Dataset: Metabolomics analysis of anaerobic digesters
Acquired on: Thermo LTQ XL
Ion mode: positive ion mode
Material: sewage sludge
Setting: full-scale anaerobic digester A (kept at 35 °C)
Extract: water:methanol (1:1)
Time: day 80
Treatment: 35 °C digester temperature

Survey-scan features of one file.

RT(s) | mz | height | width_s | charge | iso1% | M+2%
167 | 60.044 | 2.9e5 | 13 | 1 | 1 | -
167 | 272.170 | 9.8e3 | 39 | - | - | -
167 | 252.096 | 9.3e3 | 12 | - | - | -
168 | 286.119 | 1.2e4 | 7 | - | - | -
169 | 213.054 | 1.8e4 | 59 | - | - | -
169 | 268.110 | 9.8e3 | 5 | - | - | -
169 | 268.095 | 9.7e3 | 11 | - | - | -
169 | 546.399 | 7.6e3 | 8 | - | - | -
170 | 64.015 | 2.4e5 | 15 | - | - | -
170 | 123.092 | 9.3e3 | 7 | - | - | -
171 | 79.989 | 3.6e5 | 10 | - | - | -
171 | 287.116 | 3.8e4 | 23 | - | - | -
171 | 308.095 | 1.2e4 | 5 | - | - | -
172 | 88.075 | 3.4e5 | 17 | - | - | -
172 | 227.175 | 2.7e4 | 34 | - | - | -
172 | 200.902 | 1.1e4 | 61 | - | - | -
172 | 268.097 | 1.1e4 | 11 | - | - | -
172 | 114.091 | 9.5e3 | 7 | - | - | -
172 | 130.086 | 7.6e3 | 5 | - | - | -
174 | 159.043 | 1.2e5 | 20 | - | - | -
174 | 254.112 | 1.1e4 | 31 | - | - | -
174 | 254.116 | 9.3e3 | 22 | - | - | -
174 | 89.079 | 8.0e3 | 29 | - | - | -
174 | 537.214 | 7.6e3 | 22 | - | - | -
175 | 148.096 | 3.8e4 | 37 | - | - | -
175 | 287.116 | 3.6e4 | 6 | - | - | -
175 | 252.102 | 2.8e4 | 12 | - | - | -
177 | 253.112 | 3.2e5 | 34 | - | - | -
177 | 120.065 | 9.1e3 | 17 | - | - | -
178 | 252.113 | 3.2e4 | 15 | - | - | -
178 | 118.086 | 1.3e4 | 18 | - | - | -
179 | 88.075 | 3.4e5 | 6 | - | - | -
179 | 283.175 | 2.7e4 | 110 | - | - | -
179 | 252.099 | 1.3e4 | 20 | - | - | -
180 | 60.044 | 2.6e5 | 13 | - | - | -
180 | 268.096 | 1.4e4 | 21 | - | - | -
181 | 136.061 | 3.3e5 | 6 | 1 | 4 | -
181 | 69.044 | 1.4e5 | 8 | - | - | -
182 | 252.121 | 1.2e4 | 35 | - | - | -
182 | 252.096 | 1.1e4 | 25 | - | - | -
183 | 145.097 | 3.8e4 | 37 | - | - | -
183 | 252.115 | 2.6e4 | 24 | - | - | -
183 | 252.118 | 1.1e4 | 26 | - | - | -
185 | 64.015 | 2.6e5 | 8 | - | - | -
185 | 253.106 | 3.1e4 | 34 | - | - | -
186 | 144.982 | 6.2e4 | 76 | - | - | -
186 | 287.116 | 4.0e4 | 31 | - | - | -
186 | 269.101 | 2.0e4 | 31 | - | - | -
186 | 162.945 | 1.6e4 | 5 | - | - | -
186 | 141.032 | 1.0e4 | 34 | - | - | -
186 | 128.070 | 1.4e4 | 29 | - | - | -
187 | 69.044 | 1.8e5 | 5 | - | - | -
188 | 252.103 | 2.9e4 | 18 | - | - | -
189 | 88.075 | 3.6e5 | 10 | - | - | -
191 | 64.015 | 2.5e5 | 4 | - | - | -
191 | 69.044 | 2.1e5 | 4 | - | - | -
191 | 59.060 | 1.3e5 | 12 | - | - | -
191 | 388.147 | 8.3e3 | 27 | - | - | -
194 | 268.111 | 1.5e4 | 12 | - | - | -
195 | 59.060 | 1.3e5 | 7 | - | - | -
195 | 137.043 | 2.3e4 | 5 | - | - | -
195 | 139.049 | 1.0e4 | 18 | - | - | -
196 | 69.044 | 2.6e5 | 3 | - | - | -
196 | 268.099 | 2.4e4 | 9 | - | - | -
196 | 89.079 | 8.5e3 | 13 | - | - | -
198 | 397.294 | 9.3e3 | 37 | - | - | -
198 | 454.346 | 7.7e3 | 46 | - | - | -
199 | 300.201 | 7.7e4 | 104 | - | - | -
199 | 60.044 | 2.6e5 | 7 | - | - | -
199 | 64.015 | 2.0e5 | 8 | - | - | -
199 | 111.066 | 1.6e4 | 4 | - | - | -
200 | 321.130 | 9.4e3 | 28 | - | - | -
202 | 179.972 | 1.7e4 | 7 | - | - | -
203 | 59.060 | 1.3e5 | 6 | - | - | -
205 | 64.015 | 2.6e5 | 7 | 1 | 2 | -
206 | 166.974 | 9.3e3 | 21 | - | - | -
206 | 123.092 | 9.1e3 | 13 | - | - | -
206 | 273.084 | 7.7e3 | 36 | - | - | -
206 | 105.042 | 7.6e3 | 19 | - | - | -
207 | 136.061 | 3.1e5 | 7 | - | - | -
208 | 59.060 | 1.3e5 | 5 | - | - | -
208 | 157.993 | 9.2e3 | 32 | - | - | -
209 | 111.066 | 2.0e4 | 12 | - | - | -
209 | 217.154 | 9.3e3 | 31 | - | - | -
210 | 69.044 | 3.3e5 | 8 | - | - | -
210 | 114.091 | 1.1e4 | 16 | - | - | -
210 | 252.103 | 1.0e4 | 19 | - | - | -
211 | 64.015 | 2.7e5 | 7 | - | - | -
211 | 60.044 | 2.7e5 | 5 | - | - | -
211 | 268.098 | 2.1e4 | 7 | - | - | -
212 | 136.061 | 3.5e5 | 6 | - | - | -
212 | 224.114 | 1.7e4 | 32 | - | - | -
212 | 268.108 | 1.6e4 | 47 | - | - | -
212 | 553.209 | 8.8e3 | 8 | - | - | -
213 | 287.116 | 4.4e4 | 51 | - | - | -
213 | 196.027 | 1.0e4 | 15 | - | - | -
215 | 69.044 | 3.5e5 | 6 | - | - | -
215 | 59.060 | 1.4e5 | 7 | - | - | -
215 | 283.026 | 1.0e4 | 12 | - | - | -
216 | 118.086 | 9.9e3 | 10 | - | - | -
216 | 391.284 | 9.4e3 | 16 | - | - | -
217 | 179.972 | 1.6e4 | 11 | - | - | -
217 | 199.038 | 1.4e4 | 72 | - | - | -
218 | 83.060 | 3.0e4 | 34 | - | - | -
218 | 203.139 | 1.2e4 | 25 | - | - | -
219 | 136.061 | 3.5e5 | 7 | - | - | -
219 | 64.015 | 2.8e5 | 17 | 1 | 1 | -
219 | 175.001 | 2.0e4 | 61 | - | - | -
219 | 81.987 | 1.8e4 | 63 | - | - | -
219 | 145.097 | 1.2e4 | 4 | - | - | -
220 | 138.042 | 1.9e4 | 45 | - | - | -
221 | 163.017 | 4.0e4 | 39 | - | - | -
222 | 114.091 | 1.2e4 | 29 | - | - | -
223 | 207.043 | 9.0e3 | 8 | - | - | -
224 | 225.054 | 6.1e4 | 133 | - | - | -
226 | 272.100 | 1.2e4 | 37 | - | - | -
228 | 69.044 | 3.2e5 | 5 | - | - | -
228 | 142.016 | 7.3e4 | 130 | - | - | -
230 | 69.044 | 3.6e5 | 5 | - | - | -
230 | 59.060 | 1.5e5 | 12 | - | - | -
230 | 286.119 | 1.4e4 | 6 | - | - | -
231 | 64.015 | 3.5e5 | 11 | 1 | 1 | -
231 | 60.044 | 2.9e5 | 7 | - | - | -
231 | 231.170 | 7.8e3 | 55 | - | - | -
232 | 137.048 | 3.1e4 | 5 | - | - | -
232 | 141.065 | 1.1e4 | 16 | - | - | -
232 | 286.107 | 7.7e3 | 39 | - | - | -
234 | 69.044 | 3.4e5 | 11 | - | - | -
235 | 60.044 | 2.7e5 | 6 | - | - | -
238 | 291.048 | 2.8e4 | 57 | - | - | -
238 | 300.053 | 1.6e4 | 38 | - | - | -
239 | 268.097 | 1.2e4 | 13 | - | - | -
241 | 59.060 | 1.4e5 | 12 | - | - | -
241 | 253.093 | 1.1e5 | 60 | - | - | -
241 | 74.096 | 6.2e4 | 106 | - | - | -
241 | 73.039 | 1.0e4 | 30 | - | - | -
241 | 268.098 | 9.3e3 | 24 | - | - | -
242 | 64.015 | 3.1e5 | 4 | - | - | -
242 | 365.157 | 7.6e3 | 7 | - | - | -
245 | 179.972 | 1.5e4 | 8 | - | - | -
248 | 69.044 | 3.2e5 | 17 | - | - | -
248 | 64.015 | 3.0e5 | 7 | - | - | -
248 | 345.231 | 1.1e4 | 41 | - | - | -
248 | 372.347 | 8.4e3 | 55 | - | - | -
249 | 124.087 | 8.9e3 | 22 | - | - | -
251 | 162.946 | 1.6e4 | 7 | - | - | -
251 | 286.119 | 1.0e4 | 6 | - | - | -
252 | 60.044 | 3.1e5 | 14 | - | - | -
252 | 137.043 | 2.3e4 | 6 | - | - | -
254 | 64.015 | 3.2e5 | 7 | - | - | -
254 | 154.086 | 9.4e3 | 44 | - | - | -
255 | 60.044 | 3.0e5 | 11 | - | - | -
255 | 59.060 | 1.4e5 | 7 | - | - | -
255 | 159.043 | 1.2e5 | 72 | - | - | -
258 | 113.070 | 8.1e3 | 21 | - | - | -
260 | 59.060 | 1.4e5 | 4 | - | - | -
260 | 164.110 | 9.5e4 | 63 | - | - | -
261 | 254.096 | 1.1e4 | 44 | - | - | -
262 | 397.294 | 9.4e3 | 32 | - | - | -
263 | 377.145 | 3.1e4 | 55 | - | - | -
263 | 286.119 | 1.4e4 | 6 | - | - | -
264 | 81.044 | 1.1e4 | 6 | - | - | -
266 | 64.015 | 2.4e5 | 6 | - | - | -
268 | 73.039 | 9.5e3 | 38 | - | - | -
270 | 141.065 | 1.0e4 | 36 | - | - | -
271 | 164.037 | 1.6e4 | 34 | - | - | -
271 | 245.194 | 1.5e4 | 20 | - | - | -
272 | 327.201 | 1.1e4 | 63 | - | - | -
272 | 365.157 | 9.7e3 | 31 | - | - | -
273 | 287.116 | 4.4e4 | 21 | - | - | -
274 | 60.044 | 3.0e5 | 15 | - | - | -
274 | 344.227 | 6.2e4 | 79 | - | - | -
274 | 226.180 | 3.8e4 | 12 | 1 | 12 | -
274 | 105.042 | 1.0e4 | 19 | - | - | -
275 | 244.190 | 1.5e5 | 18 | - | - | -
276 | 79.989 | 3.5e5 | 6 | - | - | -
276 | 137.043 | 1.3e4 | 10 | - | - | -
278 | 59.060 | 1.7e5 | 10 | - | - | -
279 | 253.112 | 8.9e3 | 16 | - | - | -
280 | 113.071 | 1.3e4 | 21 | - | - | -
280 | 168.933 | 8.7e3 | 5 | - | - | -
282 | 59.060 | 1.4e5 | 6 | - | - | -
283 | 60.044 | 3.0e5 | 14 | - | - | -
283 | 69.044 | 2.9e5 | 7 | - | - | -
283 | 139.050 | 2.6e4 | 20 | - | - | -
284 | 230.175 | 1.8e4 | 9 | - | - | -
285 | 198.922 | 7.8e3 | 29 | - | - | -
286 | 136.061 | 2.6e5 | 6 | - | - | -
287 | 179.972 | 1.5e4 | 8 | - | - | -
287 | 60.044 | 2.8e5 | 7 | - | - | -
288 | 89.079 | 9.7e3 | 59 | - | - | -
289 | 69.044 | 2.9e5 | 6 | - | - | -
290 | 397.295 | 8.4e3 | 16 | - | - | -
294 | 142.016 | 4.7e4 | 43 | - | - | -
295 | 287.116 | 4.9e4 | 15 | 1 | 14 | -
295 | 242.080 | 3.9e4 | 129 | - | - | -
295 | 99.055 | 1.1e4 | 8 | - | - | -
298 | 112.050 | 8.6e3 | 15 | - | - | -
299 | 60.044 | 3.1e5 | 4 | - | - | -
299 | 69.044 | 3.1e5 | 8 | - | - | -
